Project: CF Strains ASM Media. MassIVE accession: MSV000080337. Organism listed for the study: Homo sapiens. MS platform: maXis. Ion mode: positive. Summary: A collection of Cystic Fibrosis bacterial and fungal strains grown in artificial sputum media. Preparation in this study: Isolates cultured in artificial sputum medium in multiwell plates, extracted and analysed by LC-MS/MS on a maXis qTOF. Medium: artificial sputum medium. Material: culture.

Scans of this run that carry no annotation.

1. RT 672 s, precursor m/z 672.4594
**Abundant** 274.1405	399.3267	672.4591
**Less abundant** 95.0945	182.8461	191.0630	247.2415	270.1921	276.1596	298.2230	400.3298	615.4946	670.4353	670.5922

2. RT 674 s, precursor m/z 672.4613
**Abundant** 276.1595	399.3257	400.3297	672.4640
**Less abundant** 146.0593	191.0573	247.2402	260.1699	274.1463	275.2367	400.3758	401.3331	615.5024	670.5231

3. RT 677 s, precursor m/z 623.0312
**Abundant** 393.9696	475.9916	477.9868	540.0070	619.3754	620.3719	623.0309
**Less abundant** 262.2531	280.2569	291.9437	333.9565	413.9659	478.9924	541.0106

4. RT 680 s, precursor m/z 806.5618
**Abundant** 184.0734
**Less abundant** 146.9812	185.0753	240.9855	283.2603	387.2466	414.2630	418.2578	641.5126	642.5256	747.4768	803.5265	804.5457	806.5567

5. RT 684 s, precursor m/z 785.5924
**Abundant** 184.0733
**Less abundant** 115.0746	146.9832	166.8922	186.1272	203.1293	238.1404	356.3156	364.2997	468.3591	543.5460	599.4817	615.4970	783.5164

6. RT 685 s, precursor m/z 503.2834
**Abundant** 503.2845
**Less abundant** 152.1460	173.0730	313.2766	353.2527	403.3883	457.2841	500.5524
**Low abundance** 399.2326	413.0918	443.3252	460.3360	500.5168	501.3824

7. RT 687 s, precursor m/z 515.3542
**Abundant** 515.3528
**Less abundant** 55.0390	102.0906	120.0900	123.1172	219.1945	260.1741	262.2501	336.8058	449.3511	500.3997	512.4247	513.5110	513.5818

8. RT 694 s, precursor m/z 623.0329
**Abundant** 477.9825	540.0044	602.0204	623.0330
**Less abundant** 182.9672	269.9341	289.9577	329.9534	415.9757	455.9868	475.9946	558.0093	620.3553	621.3773

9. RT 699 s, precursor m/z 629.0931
**Abundant** 87.0439	96.9236	117.0967	175.1344	205.1133	216.1503	291.2716	321.2461	543.2487	546.3620	592.5072	626.6531	627.4578	627.5674

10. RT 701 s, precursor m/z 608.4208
**Abundant** 608.4232
**Less abundant** 280.9663	606.5558
**Low abundance** 123.1217	266.2501	280.2704	284.1306	308.2896	310.3045	313.2763	341.1923	348.2860	487.3295	605.3863

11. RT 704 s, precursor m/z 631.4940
**Abundant** 474.3163	530.3749
**Less abundant** 221.1471	319.2242	375.2463	461.3636	470.2616	475.3120	531.3795	586.4414	587.4415	588.4427	629.5473	631.5030

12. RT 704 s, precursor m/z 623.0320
**Abundant** 540.0119	619.3632	623.0308
**Less abundant** 183.2121	230.2642	289.9398	395.9827	455.9856	477.9913	540.1209	558.0123	565.3798	620.3724	620.6127
